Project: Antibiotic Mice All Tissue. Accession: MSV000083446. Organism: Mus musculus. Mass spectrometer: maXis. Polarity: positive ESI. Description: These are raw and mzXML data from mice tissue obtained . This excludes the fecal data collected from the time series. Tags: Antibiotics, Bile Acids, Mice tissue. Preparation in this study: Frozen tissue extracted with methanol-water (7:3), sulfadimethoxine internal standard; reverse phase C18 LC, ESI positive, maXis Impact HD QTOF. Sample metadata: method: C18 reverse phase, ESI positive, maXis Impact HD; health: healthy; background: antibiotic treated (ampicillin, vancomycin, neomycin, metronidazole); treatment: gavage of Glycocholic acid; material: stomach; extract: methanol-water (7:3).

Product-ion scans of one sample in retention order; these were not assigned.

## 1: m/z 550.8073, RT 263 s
MAJOR (30-100%): 120.0803, 166.0850, 217.1331, 240.0942, 242.1462, 243.1317, 245.1249, 257.1238, 352.1954, 353.1830, 359.1715, 370.2065, 465.2777, 483.2886

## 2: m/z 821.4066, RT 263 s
MAJOR (30-100%): 618.3220, 619.3240
MODERATE (5-30%): 260.1590, 374.2022, 385.2389, 487.2259, 507.2139, 601.2947, 602.2986, 620.3311, 635.2750, 731.4140, 732.4050, 763.3309

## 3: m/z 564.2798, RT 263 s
MAJOR (30-100%): 120.0802, 191.1162, 199.1773, 207.1107, 219.1127, 227.1710, 400.1948, 413.2425, 486.2744
MODERATE (5-30%): 110.0706, 226.1180, 294.1777, 303.1458, 458.2779

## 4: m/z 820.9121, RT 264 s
MAJOR (30-100%): 385.2435, 496.2724, 618.3217, 727.3790
MODERATE (5-30%): 175.1078, 201.1209, 211.1450, 260.1628, 446.2035, 513.2993, 601.2888, 619.3336, 728.3906, 731.4060

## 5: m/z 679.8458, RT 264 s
MAJOR (30-100%): 136.0764, 171.1512, 199.1421
MODERATE (5-30%): 120.0787, 183.1501, 187.1065, 199.1843, 215.1375, 245.1127, 263.1355, 338.2806, 362.2081, 462.2654, 480.2813

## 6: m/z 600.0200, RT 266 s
MAJOR (30-100%): 86.0948, 110.0709, 131.1162, 242.1481, 269.1599
MODERATE (5-30%): 173.1266, 214.1526, 225.1233, 240.0915, 243.1545, 245.1841, 353.1849, 370.2083, 578.3736

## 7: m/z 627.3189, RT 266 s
MAJOR (30-100%): 226.1180, 501.2442, 614.3216, 618.3254, 627.3248
MODERATE (5-30%): 115.0848, 198.1242, 217.1338, 243.1355, 354.1777, 357.1799, 359.1718, 615.3391, 619.3186

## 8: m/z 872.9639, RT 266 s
MAJOR (30-100%): 462.2632, 463.2680, 480.2746, 498.2838, 614.3259, 618.3240
MODERATE (5-30%): 464.2751, 478.2613, 481.2809, 496.2771, 499.2869, 516.3019, 615.3293, 619.3300

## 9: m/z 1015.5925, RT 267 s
MAJOR (30-100%): 462.2658, 480.2766, 498.2873, 516.2985
MODERATE (5-30%): 337.2511, 463.2698, 464.2790, 465.2834, 481.2781, 482.2824, 499.2907, 500.2889, 517.3030, 1015.5891

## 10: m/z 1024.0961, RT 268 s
MAJOR (30-100%): 480.2792, 498.2877, 516.3004, 1015.5922, 1016.5991
MODERATE (5-30%): 462.2685, 463.2676, 481.2862, 482.2935, 499.2895, 500.2943, 517.3084, 518.2979, 1017.5970

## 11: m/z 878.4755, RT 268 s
MAJOR (30-100%): 462.2664, 618.3239, 619.3216
MODERATE (5-30%): 337.2501, 357.1756, 359.1732, 374.2054, 376.2024, 426.1942, 463.2698, 464.2701, 480.2812, 487.2298, 878.4771

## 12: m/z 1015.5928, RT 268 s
MAJOR (30-100%): 462.2643, 480.2736, 498.2847, 516.2953
MODERATE (5-30%): 337.2479, 463.2691, 464.2756, 481.2790, 482.2770, 499.2853, 500.2901, 517.2966
MINOR (0-5%): 518.2952

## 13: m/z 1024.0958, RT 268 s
MAJOR (30-100%): 462.2679, 498.2919, 516.3016, 517.3025, 1015.5934
MODERATE (5-30%): 463.2770, 480.2756, 481.2820, 499.2917, 500.3043, 516.2356, 518.3011, 1016.5976, 1017.6026

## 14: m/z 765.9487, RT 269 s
MAJOR (30-100%): 462.2668, 480.2814, 498.2888, 516.2977
MODERATE (5-30%): 337.2539, 463.2704, 464.2806, 465.2867, 481.2812, 482.2784, 499.2915, 500.2943, 517.3110

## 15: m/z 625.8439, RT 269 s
MAJOR (30-100%): 622.0288, 623.0327
MODERATE (5-30%): 624.0350

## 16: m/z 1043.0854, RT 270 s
MAJOR (30-100%): 498.2901, 516.2983, 1031.5978, 1032.5969, 1033.5946
MODERATE (5-30%): 462.2680, 463.2688, 480.2785, 481.2859, 499.2849, 517.3151, 533.3283, 538.2807, 1034.6129

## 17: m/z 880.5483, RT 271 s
MAJOR (30-100%): 242.1476, 298.1746, 526.3236, 652.4020, 880.5510
MODERATE (5-30%): 229.1533, 316.1885, 355.2341, 452.2856, 462.2643, 527.3243, 565.3714, 618.3138, 653.4042

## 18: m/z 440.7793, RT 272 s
MAJOR (30-100%): 177.0547, 183.1492, 229.1550, 242.1500
MODERATE (5-30%): 86.0950, 120.0832, 129.0676, 185.0934, 211.1435, 230.1606, 233.1646, 265.1506, 298.1742, 316.1827

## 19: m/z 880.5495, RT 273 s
MAJOR (30-100%): 242.1474, 298.1763, 462.2676, 526.3219, 527.3279, 652.4041, 880.5499
MODERATE (5-30%): 229.1555, 452.2855, 463.2705, 480.2744, 539.3234, 618.3200, 653.4136

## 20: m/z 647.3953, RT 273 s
MAJOR (30-100%): 229.1528
MODERATE (5-30%): 200.1047, 230.1562, 298.1750, 316.1847, 462.2751, 526.3246, 527.3130, 627.3831
MINOR (0-5%): 183.1522, 185.0897, 313.1789

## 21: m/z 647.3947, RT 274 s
MAJOR (30-100%): 229.1546
MODERATE (5-30%): 185.0935, 230.1562, 298.1773, 316.1889, 526.3268
MINOR (0-5%): 200.1032, 527.3281, 639.4040

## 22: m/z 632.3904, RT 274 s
MAJOR (30-100%): 229.1541
MODERATE (5-30%): 185.0914, 230.1571, 280.1635, 298.1774, 316.1848, 526.3221, 625.3701
MINOR (0-5%): 200.1013, 211.1455, 313.1866

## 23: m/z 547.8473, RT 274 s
MAJOR (30-100%): 229.1564
MODERATE (5-30%): 183.1460, 185.0886, 230.1574, 272.1624, 298.1752, 299.1734, 316.1856, 343.1991, 411.2644, 428.2888, 438.2767, 456.2822, 526.3299

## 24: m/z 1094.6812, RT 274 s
MAJOR (30-100%): 462.2666, 526.3219, 866.5394
MODERATE (5-30%): 457.2856, 463.2724, 480.2859, 498.2889, 516.2969, 527.3332, 551.3568, 569.3691, 570.3668, 639.4174, 867.5377

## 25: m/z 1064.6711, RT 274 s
MAJOR (30-100%): 426.2701, 462.2695, 463.2701, 480.2750, 498.2880, 526.3207, 527.3279, 539.3621, 1064.6727
MODERATE (5-30%): 313.1891, 516.2982, 639.4061, 836.5237, 837.5341

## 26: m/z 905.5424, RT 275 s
MAJOR (30-100%): 462.2694, 463.2724, 480.2792, 498.2948
MODERATE (5-30%): 229.1570, 337.2481, 462.2109, 464.2739, 481.2834, 499.2934, 500.2939, 516.3021, 526.3291
MINOR (0-5%): 538.2932

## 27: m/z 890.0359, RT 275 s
MAJOR (30-100%): 462.2686, 480.2760, 498.2884
MODERATE (5-30%): 229.1508, 337.2489, 426.2019, 427.2025, 463.2712, 464.2741, 481.2788, 482.2845, 499.2878, 516.2950, 517.3053

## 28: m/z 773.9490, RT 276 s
MAJOR (30-100%): 462.2694, 480.2800, 498.2888, 516.3005
MODERATE (5-30%): 337.2509, 463.2713, 464.2684, 481.2834, 482.2828, 499.2928, 500.2934, 517.3063

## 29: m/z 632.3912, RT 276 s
MAJOR (30-100%): 229.1551
MODERATE (5-30%): 183.1499, 200.0992, 230.1584, 280.1661, 298.1729, 313.1845, 316.1949, 463.2715, 512.2828, 526.3231, 581.3821, 626.3499
MINOR (0-5%): 314.1792

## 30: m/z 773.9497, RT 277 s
MAJOR (30-100%): 462.2686, 480.2802, 498.2902, 516.3000
MODERATE (5-30%): 337.2532, 463.2723, 464.2700, 481.2839, 482.2799, 499.2930, 500.2911, 517.3032

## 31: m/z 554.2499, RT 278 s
MAJOR (30-100%): 554.2495
MODERATE (5-30%): 184.0746, 518.2275, 536.2366, 537.2402
MINOR (0-5%): 86.0972, 136.0763, 148.0032, 211.1451, 256.1352, 413.2695, 500.2134, 538.2381, 539.2628

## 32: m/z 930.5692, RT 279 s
MAJOR (30-100%): 591.3176, 592.3206, 930.5714
MODERATE (5-30%): 217.1334, 227.1766, 245.1282, 332.1625, 337.2519, 347.1961, 460.2237, 462.2685, 480.2781, 498.2899, 704.3983

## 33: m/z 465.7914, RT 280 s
MAJOR (30-100%): 86.0975, 199.1807, 217.1354, 227.1772, 332.1694, 337.2548, 355.2657
MODERATE (5-30%): 120.0822, 199.1468, 211.1465, 245.1311, 319.2428, 338.2584, 430.3040

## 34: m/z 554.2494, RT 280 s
MAJOR (30-100%): 554.2504
MODERATE (5-30%): 148.0030, 184.0715, 484.2570, 518.2241, 536.2444
MINOR (0-5%): 104.1039, 120.0785, 136.0748, 413.2653, 485.2534, 502.2077, 537.2242, 538.2320

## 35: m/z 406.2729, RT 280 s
MAJOR (30-100%): 120.0806
MODERATE (5-30%): 146.1173, 184.0610, 200.1778, 205.1620, 205.1800, 233.1713, 243.1752, 289.1578

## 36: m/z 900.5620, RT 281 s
MAJOR (30-100%): 561.3091
MODERATE (5-30%): 183.1472, 207.0637, 227.1791, 302.1507, 317.1821, 430.2112, 462.2683, 464.2648, 544.3049, 562.3035, 674.3927, 675.3852, 900.5526

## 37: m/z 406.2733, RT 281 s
MAJOR (30-100%): 120.0810
MODERATE (5-30%): 86.0996, 103.0527, 110.0703, 121.0845, 133.1033, 146.1218, 147.1181, 175.1121, 233.1660
MINOR (0-5%): 86.0871, 238.1029, 359.1344

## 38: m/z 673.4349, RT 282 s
MAJOR (30-100%): 199.1837, 217.1351, 227.1753, 237.1260, 245.1317, 334.1798
MODERATE (5-30%): 120.0827, 177.0556, 183.1491, 211.1445, 238.1281, 246.1338, 335.1849, 447.2618

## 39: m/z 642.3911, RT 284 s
MAJOR (30-100%): 201.1251, 203.1403, 314.2089
MODERATE (5-30%): 86.0955, 173.1303, 204.1415, 229.1581, 298.1777, 358.1772, 471.2631, 500.3139, 554.2485, 555.2509, 613.3962

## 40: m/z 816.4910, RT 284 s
MAJOR (30-100%): 503.2900, 504.2919
MODERATE (5-30%): 136.0739, 164.0708, 201.1263, 213.1174, 226.1179, 237.1342, 296.1999, 298.1791, 314.2050, 369.2188, 406.2296, 462.2729

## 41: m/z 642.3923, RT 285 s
MAJOR (30-100%): 86.0962, 173.1275, 201.1248, 203.1400, 229.1537, 314.2112
MODERATE (5-30%): 298.1771, 358.1830, 411.2643, 468.2491, 471.2617, 498.2611, 500.3078, 554.2444

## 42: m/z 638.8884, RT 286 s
MAJOR (30-100%): 201.1266, 203.1408, 229.1582, 314.2074
MODERATE (5-30%): 86.0960, 173.1311, 243.1688, 268.1692, 298.1790, 316.1910, 379.1953, 450.2474, 507.2741, 526.2762

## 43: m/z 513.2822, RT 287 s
MAJOR (30-100%): 337.2534, 462.2714
MODERATE (5-30%): 126.0226, 208.0624, 227.1400, 319.2439, 463.2714, 480.2857
MINOR (0-5%): 166.0889, 338.2628, 351.2294, 352.1629, 355.2663, 476.2585

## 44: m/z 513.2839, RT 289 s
MAJOR (30-100%): 462.2711
MODERATE (5-30%): 126.0226, 159.1178, 208.0671, 213.1661, 227.1386, 227.1818, 319.2473, 337.2537, 355.2712, 463.2768, 476.2569, 480.2818
MINOR (0-5%): 226.1276

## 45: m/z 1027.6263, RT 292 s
MAJOR (30-100%): 652.4098, 673.3975, 674.4028, 1027.6279
MODERATE (5-30%): 242.1528, 298.1790, 355.2370, 376.2262, 452.2893, 463.2599, 539.3232, 565.3748, 634.4000, 653.4122

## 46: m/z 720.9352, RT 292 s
MAJOR (30-100%): 211.1445, 376.2263
MODERATE (5-30%): 183.1500, 279.1703, 280.1713, 298.1767, 313.1885, 377.2310, 463.2650, 508.3148, 655.3881, 656.3829, 673.4014, 674.4129

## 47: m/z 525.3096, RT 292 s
MAJOR (30-100%): 86.0983, 120.0828, 166.0878, 211.1477, 242.1514, 298.1827, 331.0845
MODERATE (5-30%): 183.1527, 214.1577, 279.1745, 327.2442, 355.2345, 376.2289, 505.3239

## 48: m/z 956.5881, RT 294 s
MAJOR (30-100%): 298.1746, 376.2252, 463.2669, 581.3738, 673.4005, 674.4061, 956.5925
MODERATE (5-30%): 211.1464, 280.1714, 284.2072, 377.2292, 381.2590, 582.3688, 791.5044

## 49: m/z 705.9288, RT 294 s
MAJOR (30-100%): 211.1456, 376.2269
MODERATE (5-30%): 183.1509, 279.1755, 280.1691, 298.1792, 313.1931, 377.2307, 455.2642, 463.2612, 625.3724, 626.3706, 673.3995, 674.3993

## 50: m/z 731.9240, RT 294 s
MAJOR (30-100%): 200.1040, 313.1898, 376.2270, 377.2300
MODERATE (5-30%): 183.1513, 211.1465, 298.1780, 463.2580, 485.2679, 542.2932, 655.3704, 673.3934, 674.4051, 695.3818

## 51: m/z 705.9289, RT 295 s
MAJOR (30-100%): 211.1461, 376.2272, 673.3997
MODERATE (5-30%): 183.1513, 279.1705, 280.1687, 298.1796, 313.1898, 377.2303, 384.2269, 463.2597, 625.3737, 626.3730, 674.4061

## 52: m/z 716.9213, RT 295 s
MAJOR (30-100%): 183.1490, 211.1478, 313.1887, 376.2240, 673.3970
MODERATE (5-30%): 166.0883, 200.1072, 263.1414, 280.1670, 314.1934, 377.2283, 384.2282, 463.2618, 625.3686

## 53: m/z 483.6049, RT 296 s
MAJOR (30-100%): 337.2628, 412.2912, 413.2992, 430.3055
MODERATE (5-30%): 120.0813, 155.0815, 158.0848, 185.1332, 319.2439, 338.2557, 339.2609, 385.3258, 414.2967, 431.3096

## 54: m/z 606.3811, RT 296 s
MAJOR (30-100%): 166.0879, 183.1514, 211.1451, 313.1890, 376.2277, 398.2835, 426.2744, 539.3660
MODERATE (5-30%): 185.1287, 280.1705, 285.1947, 298.1786, 355.2373, 377.2291

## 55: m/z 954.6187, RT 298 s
MAJOR (30-100%): 488.3037
MODERATE (5-30%): 412.2911, 430.3044, 466.3231, 467.3246, 489.3054
MINOR (0-5%): 468.3274, 490.3086

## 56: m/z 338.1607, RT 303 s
MAJOR (30-100%): 117.0329, 145.0293, 149.0591, 177.0572
MODERATE (5-30%): 81.0690, 95.0857, 144.0833, 145.0040, 146.0319, 178.0622, 187.1463
MINOR (0-5%): 84.0448, 134.0177, 145.0853

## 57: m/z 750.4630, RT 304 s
MAJOR (30-100%): 464.2844
MODERATE (5-30%): 200.1432, 227.1848, 257.0960, 260.1640, 358.1782, 373.1780, 444.2856, 465.2826, 466.2821, 482.3033, 483.2955, 500.3094, 502.3225

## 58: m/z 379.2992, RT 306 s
MAJOR (30-100%): 119.0849, 129.0690, 133.0647, 147.0811, 161.0971, 163.0775, 175.0750, 175.1114, 185.1014, 227.1844, 245.1923, 344.2594
MODERATE (5-30%): 135.0814, 361.2879

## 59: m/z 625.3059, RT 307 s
MAJOR (30-100%): 622.0352, 623.0349
MODERATE (5-30%): 162.0235, 179.0497, 331.9584, 455.9965, 477.9986, 540.0137, 558.0280
MINOR (0-5%): 299.1977, 317.2149, 415.9779, 475.9974, 541.0084

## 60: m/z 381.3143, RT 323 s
MAJOR (30-100%): 135.0815, 149.0959, 151.0760, 163.0760, 175.1137, 275.2062, 346.2764
MODERATE (5-30%): 91.0546, 107.0472, 131.0843, 147.0816, 165.0945, 257.1915, 292.2284

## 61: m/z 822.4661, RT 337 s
MAJOR (30-100%): 258.1130, 480.3500
MODERATE (5-30%): 104.1065, 120.0886, 182.0777, 259.1237, 328.2117, 400.2175, 414.1605, 481.3505, 743.4901
MINOR (0-5%): 258.0380, 411.2928, 412.2853

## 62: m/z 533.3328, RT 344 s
MAJOR (30-100%): 184.0738
MODERATE (5-30%): 104.1074, 109.1074, 126.0051, 146.1189, 151.1121, 176.1031, 213.1611, 284.0645, 319.2392, 383.3360, 462.2670, 463.2856, 464.2402

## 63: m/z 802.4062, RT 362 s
MAJOR (30-100%): 152.0726, 337.2766, 556.3052
MODERATE (5-30%): 106.0680, 220.0363, 294.0721, 338.2778, 350.1490, 538.2951, 557.2862, 557.3210, 586.3207, 604.3314, 766.3890

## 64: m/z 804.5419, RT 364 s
MAJOR (30-100%): 104.1079, 431.2231, 490.2963
MODERATE (5-30%): 432.2238, 491.2979
MINOR (0-5%): 337.2784

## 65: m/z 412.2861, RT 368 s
MAJOR (30-100%): 238.2546
MODERATE (5-30%): 84.0801, 98.0966, 98.9831, 239.2575, 256.2639, 336.2353
MINOR (0-5%): 144.0997, 257.2753

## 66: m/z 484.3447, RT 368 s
MAJOR (30-100%): 104.1078, 184.0753, 258.1117
MODERATE (5-30%): 86.0963, 105.1107, 125.0019, 181.0281, 185.0794, 240.1030, 452.3125
MINOR (0-5%): 259.1195

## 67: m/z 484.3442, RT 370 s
MAJOR (30-100%): 104.1072, 184.0748, 258.1123
MODERATE (5-30%): 86.0979, 125.0003, 166.0617, 181.0273, 240.0958, 241.1066, 452.3191, 453.1501, 453.3263
MINOR (0-5%): 175.1266, 259.1115

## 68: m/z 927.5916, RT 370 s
MAJOR (30-100%): 518.3300, 519.3301
MODERATE (5-30%): 104.1076, 184.0753, 410.2776, 474.2641, 500.3179, 520.3411
MINOR (0-5%): 105.1109, 475.2776

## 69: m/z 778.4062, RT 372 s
MAJOR (30-100%): 152.0724, 313.2781, 532.3062
MODERATE (5-30%): 184.0773, 188.0940, 220.0399, 276.0650, 314.2776, 417.2382, 476.3195, 514.3002, 533.3152, 562.3212, 580.3327

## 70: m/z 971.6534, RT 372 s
MAJOR (30-100%): 104.1090, 454.3413, 455.3407, 476.3163, 494.3283, 516.3105
MODERATE (5-30%): 86.0972, 417.2397, 457.2327, 477.3217, 517.3127, 518.3282, 519.3287, 969.6278

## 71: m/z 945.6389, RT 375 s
MAJOR (30-100%): 452.3185, 494.3285
MODERATE (5-30%): 104.1081, 184.0759, 453.3219, 454.3314, 495.3311, 496.3365, 945.6380

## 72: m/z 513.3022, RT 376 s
MAJOR (30-100%): 104.1076, 457.2369
MODERATE (5-30%): 146.9840, 311.2596
MINOR (0-5%): 184.0782, 458.2385, 477.3221

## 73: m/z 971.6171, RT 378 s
MAJOR (30-100%): 494.3280
MODERATE (5-30%): 104.1084, 184.0724, 271.1700, 337.2692, 361.2792, 468.3094, 474.2990, 495.3283, 496.3454, 516.3184
MINOR (0-5%): 93.0726, 120.0770, 385.2993

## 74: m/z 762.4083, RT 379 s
MAJOR (30-100%): 152.0723, 516.3135
MODERATE (5-30%): 122.0612, 134.0596, 140.0733, 170.0826, 188.0924, 220.0394, 276.0678, 350.1497, 438.2999, 517.3167, 546.3268, 564.3349

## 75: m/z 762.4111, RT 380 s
MAJOR (30-100%): 516.3123
MODERATE (5-30%): 122.0588, 140.0713, 152.0714, 188.0967, 220.0393, 276.0658, 350.1475, 438.2987, 517.3171, 546.3223, 547.3318, 564.3347
MINOR (0-5%): 170.0820

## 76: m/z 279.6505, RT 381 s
MAJOR (30-100%): 125.0022, 184.0755, 240.1012
MODERATE (5-30%): 86.0972, 104.1064, 112.9916, 136.9327, 154.9435, 181.0261, 190.9653, 198.9670, 216.9801, 228.9814, 258.0405

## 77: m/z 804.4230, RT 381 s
MAJOR (30-100%): 184.0743, 339.2986, 542.3243, 558.3198
MODERATE (5-30%): 104.1063, 146.9822, 152.0750, 340.3012, 483.2515, 520.3478, 540.3126, 543.3374, 559.3285, 588.3495

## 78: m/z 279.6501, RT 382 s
MAJOR (30-100%): 184.0753
MODERATE (5-30%): 104.1071, 136.9276, 154.9446, 172.9556, 181.0265, 190.9636, 192.9587, 198.9674, 210.9714, 216.9801, 219.0656, 228.9827, 240.0990

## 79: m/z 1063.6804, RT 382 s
MAJOR (30-100%): 184.0756, 520.3488, 544.3474
MODERATE (5-30%): 185.0782, 521.3509, 542.3231, 545.3488, 584.3773, 1063.6903
MINOR (0-5%): 546.3507

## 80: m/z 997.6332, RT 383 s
MAJOR (30-100%): 184.0745, 520.3456, 521.3481
MODERATE (5-30%): 104.1089, 185.0765, 478.2947, 478.3127, 480.3549, 482.3232, 494.3232, 500.2863, 522.3440
MINOR (0-5%): 184.0347, 483.3306

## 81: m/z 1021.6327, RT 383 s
MAJOR (30-100%): 184.0743, 544.3431
MODERATE (5-30%): 185.0783, 482.3207, 520.3427, 542.3319, 545.3472, 546.3610, 566.3236
MINOR (0-5%): 480.3456, 483.2620

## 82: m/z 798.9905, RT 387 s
MAJOR (30-100%): 104.1086, 542.3286
MODERATE (5-30%): 520.3481, 798.9808
MINOR (0-5%): 105.1116, 539.8129

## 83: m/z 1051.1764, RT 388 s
MAJOR (30-100%): 520.3486, 542.3318, 1039.6902
MODERATE (5-30%): 104.1103, 313.2774, 478.3086, 521.3478, 522.3482, 543.3380, 544.3445, 568.3491, 1040.6815, 1041.6945
MINOR (0-5%): 1042.7057

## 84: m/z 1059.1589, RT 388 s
MAJOR (30-100%): 520.3489, 542.3281
MODERATE (5-30%): 104.1074, 521.3502, 542.2654, 543.3312, 544.3468, 568.3472

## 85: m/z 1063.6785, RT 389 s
MAJOR (30-100%): 520.3448, 542.3263, 543.3333, 544.3431
MODERATE (5-30%): 104.1075, 184.0771, 483.2553, 521.3481, 544.2859, 545.3416, 546.3555, 1061.6641, 1063.6837

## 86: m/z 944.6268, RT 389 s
MAJOR (30-100%): 520.3442, 521.3507
MODERATE (5-30%): 104.1069, 184.0757, 522.3505, 542.3319
MINOR (0-5%): 521.2894

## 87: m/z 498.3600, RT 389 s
MAJOR (30-100%): 184.0737
MODERATE (5-30%): 98.1046, 104.1084, 105.1180, 125.0050, 155.0109, 181.0266, 184.0353, 185.0754, 258.1111, 313.2039, 313.2791, 314.2803, 466.3275

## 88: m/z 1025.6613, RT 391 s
MAJOR (30-100%): 520.3454
MODERATE (5-30%): 104.1076, 184.0783, 313.2780, 454.3077, 468.3485, 469.3513, 490.3238, 508.3441, 509.3512, 521.3472, 522.3447, 530.3372
MINOR (0-5%): 455.3021

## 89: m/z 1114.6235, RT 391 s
MAJOR (30-100%): 542.3242, 543.3420
MODERATE (5-30%): 104.1094, 184.0724, 313.2669, 462.3087, 468.3542, 469.3571, 470.3692, 490.3295, 509.3563, 520.3511, 521.3534, 544.3342

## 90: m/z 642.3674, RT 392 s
MAJOR (30-100%): 188.0914, 339.2920
MODERATE (5-30%): 122.0606, 140.0677, 152.0709, 189.0926, 206.1008, 220.0362, 294.0712, 340.2973, 540.3142, 541.3132, 558.3243, 559.3240

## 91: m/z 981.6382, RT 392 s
MAJOR (30-100%): 520.3442
MODERATE (5-30%): 104.1061, 184.0768, 466.3299, 521.3464
MINOR (0-5%): 518.3268
